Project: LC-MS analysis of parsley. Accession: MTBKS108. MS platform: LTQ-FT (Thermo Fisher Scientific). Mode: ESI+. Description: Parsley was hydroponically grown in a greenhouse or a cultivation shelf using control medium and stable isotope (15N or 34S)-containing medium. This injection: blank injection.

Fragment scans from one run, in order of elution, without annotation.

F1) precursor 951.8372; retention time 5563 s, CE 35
329.211   6
431.194   4
433.360   2
435.238   2
447.299   4
489.289   3
518.376   3
557.294   2
583.182   3
589.100   2
613.348   2
615.412   2
624.429   4
648.589   2
671.810   2
681.869   3
682.529   4
683.315   2
694.651   3
697.655   26
698.771   6
699.663   2
700.308   2
701.599   10
764.561   2
781.741   2
803.725   4
864.492   3
865.112   2
894.949   3
899.167   3
905.890   3
908.028   4
934.769   17
935.813   100
936.955   39

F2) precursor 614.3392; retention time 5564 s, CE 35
197.135   11
275.303   9
282.788   15
311.068   10
329.273   10
333.413   8
345.400   7
353.311   11
355.380   12
361.239   9
367.292   11
375.424   8
381.267   12
383.018   21
397.124   10
407.652   7
431.502   11
451.544   6
466.388   12
487.494   8
493.447   15
509.721   10
540.508   7
555.593   9
564.298   7
567.643   41
568.490   26
569.735   18
570.825   13
573.506   23
578.157   20
579.079   8
595.376   50
596.420   100
597.436   28
604.750   24

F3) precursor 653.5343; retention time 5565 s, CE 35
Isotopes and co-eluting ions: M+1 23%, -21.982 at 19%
193.230   2
265.229   3
323.234   3
382.336   2
383.374   4
385.221   3
386.998   2
389.422   3
393.087   3
399.072   1
401.381   4
403.268   13
407.056   6
409.164   2
415.252   2
419.453   2
433.448   4
443.342   4
481.437   2
535.445   2
547.396   3
563.847   2
565.152   4
567.630   3
572.991   2
577.982   2
589.199   2
591.057   1
593.580   2
595.099   3
599.637   5
607.456   4
623.500   2
634.906   23
635.731   100
638.356   2

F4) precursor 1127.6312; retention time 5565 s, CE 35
326.966   17
493.403   41
506.282   39
531.032   59
642.643   32
848.917   21
854.160   22
856.417   55
913.713   22
956.254   11
993.664   17
1025.143   14
1082.137   19
1084.523   28
1085.483   18
1090.038   14
1100.211   15
1105.839   35
1109.883   15
1111.226   20
1112.530   100

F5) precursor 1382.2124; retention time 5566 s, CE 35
1072.270   33
1099.735   100
1148.870   25
1302.678   43
1363.248   27

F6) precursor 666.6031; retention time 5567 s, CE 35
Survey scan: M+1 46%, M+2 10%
238.227   8
255.082   14
265.193   8
323.075   4
329.016   5
359.398   5
386.692   5
411.373   10
421.078   8
429.243   8
439.371   4
465.444   8
466.464   8
500.383   8
508.754   10
520.696   12
560.336   14
580.832   10
592.339   7
599.506   11
603.409   9
606.140   10
607.577   12
609.660   5
620.434   10
621.326   8
623.201   9
624.727   20
630.316   9
631.150   5
632.583   7
639.031   7
641.827   8
647.661   22
648.656   100
649.473   33

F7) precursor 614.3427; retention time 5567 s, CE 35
219.985   24
235.161   13
265.317   19
283.208   10
284.960   18
307.376   12
325.340   17
353.301   18
358.269   10
395.211   11
419.738   9
425.292   9
449.491   9
459.281   9
464.341   12
483.330   9
499.469   16
532.756   24
536.333   11
539.071   27
543.475   13
552.437   9
553.395   15
554.374   12
555.225   13
556.360   26
564.464   22
567.497   36
568.389   46
570.334   28
578.313   27
582.964   11
595.519   100
596.522   62
597.390   23
604.704   9

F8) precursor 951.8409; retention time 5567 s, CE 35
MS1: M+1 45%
328.132   6
337.182   5
421.432   15
431.020   6
482.202   6
581.313   4
597.263   7
620.932   4
624.607   6
640.424   14
655.645   5
679.200   10
682.728   4
697.448   25
701.640   8
733.633   6
768.204   4
774.286   5
821.371   5
826.569   6
830.095   12
850.430   8
864.931   5
866.093   5
875.447   6
892.251   6
905.385   10
915.549   9
916.689   4
920.115   9
923.731   8
931.098   8
933.277   41
934.020   23
935.098   10
935.837   100

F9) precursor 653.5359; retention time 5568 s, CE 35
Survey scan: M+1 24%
247.203   2
324.360   4
353.233   5
387.100   3
389.405   18
390.441   4
402.429   6
404.678   2
407.040   8
413.165   3
429.496   2
467.497   3
481.250   3
486.783   3
487.585   3
516.838   4
525.706   4
531.436   3
549.593   3
550.776   3
581.009   4
583.183   5
586.419   3
595.495   4
600.757   2
601.633   3
608.434   3
609.165   6
610.260   6
616.543   3
619.935   3
633.211   3
635.369   3
636.677   84
637.661   100
638.472   7

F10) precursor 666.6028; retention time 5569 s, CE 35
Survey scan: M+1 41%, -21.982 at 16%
263.072   12
300.909   8
311.358   11
323.109   12
324.224   20
335.260   17
372.360   9
406.436   10
410.244   15
415.411   29
461.424   15
468.007   8
509.157   24
511.834   8
527.397   15
542.650   15
578.683   8
585.552   16
603.482   22
606.518   45
608.574   10
609.429   27
613.304   29
620.321   9
621.559   19
622.304   15
623.383   20
625.236   19
628.248   10
630.452   23
648.056   100
648.756   100
649.788   55
651.667   12
657.817   10
661.562   11

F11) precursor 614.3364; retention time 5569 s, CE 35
266.314   11
279.298   6
339.268   11
341.389   7
385.456   7
394.478   6
409.148   11
414.247   7
425.459   12
437.158   9
439.248   6
463.399   23
468.172   8
470.219   8
483.658   7
484.288   7
486.331   14
505.975   6
509.801   20
515.133   8
519.629   10
539.375   8
553.611   13
557.448   14
564.159   9
567.668   27
568.669   10
570.602   9
572.179   7
578.532   8
581.600   7
593.110   12
595.615   58
596.441   100
597.344   21
600.441   9

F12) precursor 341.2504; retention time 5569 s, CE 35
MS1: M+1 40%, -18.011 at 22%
109.086   6
111.003   4
121.089   2
123.165   5
125.148   1
136.146   1
137.086   3
142.957   2
149.134   2
161.142   4
168.997   1
174.130   1
175.083   5
189.079   1
193.177   1
211.177   2
217.203   1
229.214   1
247.288   3
249.262   4
255.154   2
266.981   1
273.149   3
285.198   2
287.213   1
296.316   2
297.245   2
301.238   13
307.186   4
311.226   1
314.341   17
325.351   100
326.389   1

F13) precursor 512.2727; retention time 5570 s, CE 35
198.114   8
231.929   20
251.155   11
259.173   10
265.249   10
298.208   13
318.092   8
324.400   15
327.351   14
343.686   11
355.370   10
364.326   8
385.407   27
390.922   13
393.339   19
414.285   8
423.938   8
438.453   9
442.203   9
445.311   15
448.346   9
450.868   18
452.443   8
455.284   22
465.695   11
470.731   9
476.226   20
478.997   15
480.468   13
481.464   16
482.290   8
484.775   22
493.445   71
494.275   100
495.071   48
510.660   11

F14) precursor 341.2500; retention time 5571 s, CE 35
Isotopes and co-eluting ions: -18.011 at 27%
109.018   6
111.029   3
117.117   1
120.930   2
123.057   4
125.104   2
139.181   2
147.021   1
147.959   2
151.154   3
161.029   4
165.204   2
167.179   1
169.028   1
170.064   2
172.822   3
174.098   2
175.100   4
193.036   1
202.153   2
247.152   3
249.213   5
255.001   3
265.168   3
269.327   1
273.260   2
287.046   3
297.330   2
298.232   3
301.109   10
301.923   1
307.185   3
313.818   1
315.266   5
325.261   100
326.323   2

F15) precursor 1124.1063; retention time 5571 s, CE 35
567.451   11
595.288   14
671.735   18
775.517   21
797.368   49
811.949   9
815.001   34
859.045   22
878.900   34
880.599   20
885.772   16
899.582   21
909.894   30
987.857   65
1008.218   40
1017.708   35
1036.454   21
1045.706   36
1077.008   71
1083.484   10
1096.853   11
1102.313   57
1106.177   100
1106.842   12
1121.911   28

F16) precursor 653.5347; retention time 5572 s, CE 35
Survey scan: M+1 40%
249.022   8
265.926   4
307.267   2
325.317   3
383.362   7
388.109   3
389.389   15
401.862   4
403.451   4
404.999   3
406.035   4
406.734   3
411.206   3
433.468   3
472.506   3
485.238   3
527.739   3
551.591   3
555.382   3
561.404   3
575.744   2
581.401   4
583.279   3
588.283   3
595.261   4
597.544   3
600.438   6
605.950   3
609.579   9
612.628   2
617.949   2
623.489   8
636.583   100
637.621   73
638.727   14
639.529   2

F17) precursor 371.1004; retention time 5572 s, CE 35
117.990   3
119.048   2
205.207   1
210.141   1
238.751   1
267.254   1
282.997   2
283.713   1
285.155   2
296.176   2
297.354   2
309.367   2
313.268   2
321.038   1
324.275   1
327.195   2
328.381   2
335.363   3
339.130   2
352.331   30
353.366   29
355.158   100
362.422   3

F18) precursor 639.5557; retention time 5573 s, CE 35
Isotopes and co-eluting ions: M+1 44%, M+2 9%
205.079   10
235.184   4
289.082   4
367.265   7
369.160   17
370.686   7
371.382   14
381.401   5
387.198   50
388.319   12
389.282   96
390.659   8
404.843   5
406.367   26
407.052   24
424.390   6
435.898   5
442.342   5
455.283   5
458.238   4
463.512   5
542.978   5
570.041   4
578.370   8
579.584   8
581.404   4
584.725   4
593.071   6
595.570   5
600.309   4
609.229   4
610.851   7
611.655   24
620.706   23
621.587   100
622.424   9

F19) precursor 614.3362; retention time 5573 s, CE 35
181.188   20
206.151   13
219.102   12
291.168   11
295.306   16
299.297   14
367.284   18
369.397   12
375.287   17
385.226   26
389.458   20
408.484   16
427.458   14
440.269   16
448.884   16
453.538   12
455.432   15
471.159   16
483.510   22
484.513   11
509.773   40
517.245   13
546.893   30
553.011   35
554.691   27
558.654   14
565.471   16
567.541   36
568.355   22
573.471   16
577.640   13
578.718   15
582.756   25
595.473   88
596.215   93
596.985   100

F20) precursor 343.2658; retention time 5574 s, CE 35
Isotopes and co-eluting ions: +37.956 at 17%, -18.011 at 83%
106.955   1
109.087   7
110.922   3
123.141   6
135.025   3
137.095   3
148.947   2
151.132   3
161.109   3
163.170   1
170.054   2
171.014   1
174.988   4
179.179   1
181.125   2
185.019   1
193.025   1
195.131   1
201.086   1
203.026   1
213.238   3
224.974   2
229.117   1
249.252   8
255.245   3
273.177   2
285.341   2
296.358   3
297.243   2
301.315   12
302.236   1
306.252   1
307.278   4
315.371   5
323.335   1
325.301   100

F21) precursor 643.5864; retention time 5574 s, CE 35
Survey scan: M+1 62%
221.265   6
306.873   3
308.998   4
349.034   3
373.184   3
389.454   5
431.502   4
434.892   3
462.407   4
495.983   7
500.469   3
501.556   5
509.693   5
518.706   5
523.194   6
545.451   3
558.046   4
559.429   4
566.674   4
567.531   4
568.586   6
570.385   4
576.941   3
585.229   4
585.894   7
587.974   7
595.658   5
597.995   8
606.294   6
609.151   10
613.275   10
614.492   6
625.995   36
626.718   37
627.661   10
643.588   100

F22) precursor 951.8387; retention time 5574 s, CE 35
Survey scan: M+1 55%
374.968   2
415.286   2
417.974   2
431.128   19
432.177   4
434.080   3
451.033   4
490.692   3
565.850   3
584.921   3
621.589   2
627.480   4
655.440   2
671.779   3
680.915   2
687.434   2
697.613   43
698.646   8
700.805   2
701.614   14
702.533   4
724.735   5
726.766   2
770.268   2
808.442   4
813.011   2
831.040   3
834.248   4
889.465   4
893.962   2
906.416   3
910.808   5
934.099   6
934.975   10
935.807   100
936.981   47

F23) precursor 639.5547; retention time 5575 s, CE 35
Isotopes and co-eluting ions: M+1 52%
205.022   6
218.964   7
233.175   5
247.186   4
249.207   8
274.749   5
283.308   5
295.085   6
309.171   6
317.232   5
351.368   6
365.358   4
369.310   15
371.218   17
373.400   8
387.199   21
388.083   6
389.332   70
406.154   8
406.972   41
467.513   6
513.331   4
514.486   4
521.139   3
551.496   5
553.420   6
579.459   16
580.671   4
581.353   6
593.360   8
603.533   9
604.488   7
611.677   20
620.547   20
621.503   100
622.612   12

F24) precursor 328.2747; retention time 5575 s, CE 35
94.957   2
97.005   2
109.042   1
111.058   3
123.063   2
129.006   4
129.985   2
131.020   3
137.135   2
141.107   2
142.090   1
143.125   3
145.006   1
155.022   4
156.005   1
156.990   3
169.101   2
172.076   2
184.023   1
186.084   2
199.150   2
200.127   1
213.169   4
214.176   3
216.044   1
228.135   4
242.270   1
249.165   6
281.322   3
282.332   7
291.326   3
292.281   5
297.304   2
299.320   2
309.238   38
310.273   100

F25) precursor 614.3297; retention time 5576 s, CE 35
257.143   6
282.290   18
283.296   11
311.303   6
333.123   9
353.265   6
372.908   6
415.736   13
416.994   7
425.199   7
444.334   6
462.206   8
465.318   13
467.350   8
479.437   6
481.518   8
483.175   8
497.251   6
509.427   15
523.331   7
552.799   15
554.483   19
555.400   12
565.167   7
567.577   42
568.577   28
571.504   18
573.108   8
577.477   9
578.649   16
581.714   8
582.671   6
583.353   6
595.499   100
596.429   79
597.334   10

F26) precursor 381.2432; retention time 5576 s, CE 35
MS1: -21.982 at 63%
171.069   1
181.093   2
197.202   1
209.026   5
225.135   2
237.247   3
238.904   1
245.210   2
249.114   3
254.222   1
267.227   2
279.136   1
281.156   2
293.270   4
305.242   2
308.147   1
308.988   3
310.239   1
320.289   2
321.241   12
323.266   8
325.232   3
332.745   1
335.365   4
337.204   3
339.321   4
340.077   4
340.689   2
345.231   7
352.109   2
353.401   2
357.731   1
359.312   2
362.376   18
363.290   100
364.382   4

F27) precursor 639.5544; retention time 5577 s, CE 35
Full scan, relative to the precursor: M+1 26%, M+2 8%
204.980   11
215.086   5
237.276   5
255.076   3
316.932   5
322.881   4
369.384   17
371.447   14
373.345   3
387.115   30
389.367   75
391.442   4
393.311   3
394.263   3
395.480   3
406.838   42
408.127   3
409.215   5
420.459   4
429.246   9
451.493   3
453.498   3
471.321   3
477.306   3
481.260   3
524.398   5
533.937   4
551.076   9
580.177   3
580.894   4
597.468   5
602.553   4
603.330   12
611.604   27
621.398   100
622.519   16

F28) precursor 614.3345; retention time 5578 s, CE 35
219.174   5
295.364   5
307.375   6
331.198   21
351.380   7
374.216   4
378.345   4
393.074   4
395.406   6
409.464   7
419.236   5
470.096   4
473.018   6
478.194   5
481.339   9
493.428   10
501.334   5
512.453   4
539.583   5
541.169   5
553.262   18
554.264   9
555.224   15
556.886   6
565.408   7
567.533   43
568.676   15
569.722   8
573.104   7
577.120   6
585.576   6
586.615   5
593.072   5
595.733   100
596.553   44
597.251   19

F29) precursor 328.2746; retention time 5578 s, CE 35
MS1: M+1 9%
95.064   2
95.976   1
97.068   3
109.145   2
111.120   2
112.052   2
114.935   1
122.912   1
128.901   5
129.957   2
131.007   2
136.974   1
141.073   3
142.068   1
143.043   3
144.963   1
155.137   4
156.199   1
169.052   2
170.004   2
183.074   1
184.974   2
199.198   2
213.113   5
214.056   6
227.083   5
228.099   4
249.260   4
250.274   5
281.228   2
282.322   5
286.734   2
291.212   2
292.269   3
309.223   37
310.272   100

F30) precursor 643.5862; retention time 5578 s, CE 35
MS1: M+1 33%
195.085   13
227.038   12
286.206   17
309.151   10
361.312   13
383.245   9
386.131   9
389.321   19
392.324   14
402.455   13
409.360   10
410.318   15
445.101   14
453.512   21
459.396   10
469.136   9
485.304   18
511.668   27
513.427   15
525.057   18
555.123   12
562.241   14
568.991   10
570.694   14
581.734   14
582.669   12
584.503   9
585.816   14
593.804   19
597.889   10
599.613   19
607.002   17
614.441   10
624.838   100
625.664   87
626.662   17

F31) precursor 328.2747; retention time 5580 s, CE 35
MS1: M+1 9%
94.962   2
97.004   2
109.048   3
111.145   3
115.124   2
117.089   2
129.043   7
130.090   2
131.167   2
141.073   1
142.991   4
144.077   2
145.087   2
151.192   1
155.042   4
156.133   2
157.164   2
169.027   2
170.085   2
183.057   2
199.143   2
213.206   3
214.101   4
227.137   5
228.161   5
231.180   2
249.208   6
250.231   7
268.195   2
281.231   2
282.241   6
292.303   4
299.305   4
300.145   2
309.243   43
310.251   100

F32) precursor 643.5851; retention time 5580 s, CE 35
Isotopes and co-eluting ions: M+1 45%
243.048   7
272.212   8
329.138   8
337.072   10
353.222   8
372.310   10
383.289   8
390.461   9
392.385   12
405.495   16
406.800   12
408.864   7
424.832   7
437.461   9
439.383   7
455.095   9
457.668   7
469.090   17
471.099   16
496.213   7
513.325   10
541.682   7
553.687   11
560.521   12
566.093   9
571.329   11
579.144   13
580.697   7
585.775   8
596.164   7
597.480   51
601.284   12
612.449   7
619.999   12
625.253   100
626.462   33

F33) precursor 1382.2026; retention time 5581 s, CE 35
839.586   34
868.169   30
1051.988   62
1087.895   79
1127.385   20
1294.181   28
1363.747   100

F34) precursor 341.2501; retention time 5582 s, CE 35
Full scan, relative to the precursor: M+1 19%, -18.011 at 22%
106.992   3
109.137   2
116.933   1
121.149   3
123.067   3
132.989   1
135.052   4
143.125   4
147.063   1
149.067   3
155.065   2
157.036   2
159.025   4
161.007   2
169.122   6
173.166   7
174.963   1
183.102   1
209.094   1
211.164   2
229.181   3
231.087   1
245.266   3
247.306   8
251.204   3
259.142   2
283.157   2
287.113   1
295.175   4
297.182   2
299.375   3
300.008   2
305.201   7
313.223   3
323.228   100
325.153   2

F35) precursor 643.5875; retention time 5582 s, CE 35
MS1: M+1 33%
269.039   8
281.262   9
295.066   6
308.344   8
311.331   6
313.220   7
332.149   8
371.852   20
391.227   11
393.949   6
401.316   6
495.371   6
497.529   7
505.265   9
509.694   6
525.380   7
531.559   8
545.746   8
550.147   9
563.542   7
575.830   6
583.255   15
585.529   7
593.988   13
596.922   28
597.634   7
599.422   19
600.343   7
607.522   54
611.691   7
614.773   20
616.920   7
620.414   15
624.701   91
625.534   100
626.884   18

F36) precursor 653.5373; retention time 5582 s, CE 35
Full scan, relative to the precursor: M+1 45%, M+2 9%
265.223   5
323.313   6
341.311   2
380.914   2
383.401   3
386.302   2
387.243   3
388.233   4
389.345   5
399.359   2
401.234   5
402.384   3
403.301   4
425.371   2
432.528   2
439.491   8
443.465   6
456.424   2
479.560   2
484.335   2
495.300   2
527.213   3
553.408   2
587.644   3
590.520   2
593.789   2
598.895   2
599.770   5
608.361   2
611.461   3
623.242   4
635.696   100
636.607   67
637.476   4
638.982   2
641.406   1

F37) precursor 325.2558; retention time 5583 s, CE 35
95.127   3
109.145   3
121.088   2
123.093   5
125.074   2
130.936   2
143.017   2
149.006   2
151.107   2
153.162   2
157.063   3
167.013   2
169.121   2
171.028   6
173.095   1
181.115   3
185.016   4
197.042   3
209.161   2
211.170   1
213.038   3
225.227   2
237.138   2
241.059   2
247.276   11
249.158   3
251.147   3
267.238   12
268.308   23
269.186   100
279.250   3
283.249   3
284.159   2
289.304   3
297.363   2
307.214   44

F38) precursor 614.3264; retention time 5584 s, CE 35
229.259   6
265.108   9
325.037   9
352.275   7
369.314   5
386.348   7
389.664   5
391.305   6
395.297   7
411.353   14
421.763   6
479.403   7
500.446   8
508.026   6
509.606   17
514.566   10
523.427   10
527.183   6
535.149   8
541.427   9
547.375   7
550.850   21
551.525   7
553.154   5
555.126   7
567.598   50
568.592   25
569.488   21
577.560   13
578.501   6
581.280   18
581.934   5
591.026   6
595.555   100
596.594   53
597.461   25

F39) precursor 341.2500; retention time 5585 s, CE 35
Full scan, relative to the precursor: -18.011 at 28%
106.914   2
109.003   3
121.016   5
133.053   2
135.076   3
143.032   4
145.067   1
149.079   2
154.976   1
157.083   2
158.907   4
163.199   1
165.071   1
169.019   4
173.122   7
175.104   3
183.111   2
187.216   3
217.151   1
223.100   1
231.139   1
245.284   2
247.251   6
251.302   1
277.265   1
283.168   2
285.253   1
287.310   2
295.306   3
299.328   3
300.001   1
305.236   5
312.278   2
313.327   2
323.260   100
325.212   2

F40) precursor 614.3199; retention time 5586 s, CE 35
251.162   12
261.072   12
309.281   22
311.023   11
331.262   16
346.228   12
351.312   13
377.343   12
389.344   15
413.690   11
431.517   12
441.515   14
455.361   19
464.250   18
495.340   12
509.591   41
511.403   12
514.713   11
519.279   10
525.443   18
536.471   11
550.958   20
553.446   16
554.947   24
557.411   29
561.301   11
567.477   68
568.473   33
572.136   22
578.240   33
579.142   19
581.362   17
585.503   18
595.542   100
596.499   83
597.459   48
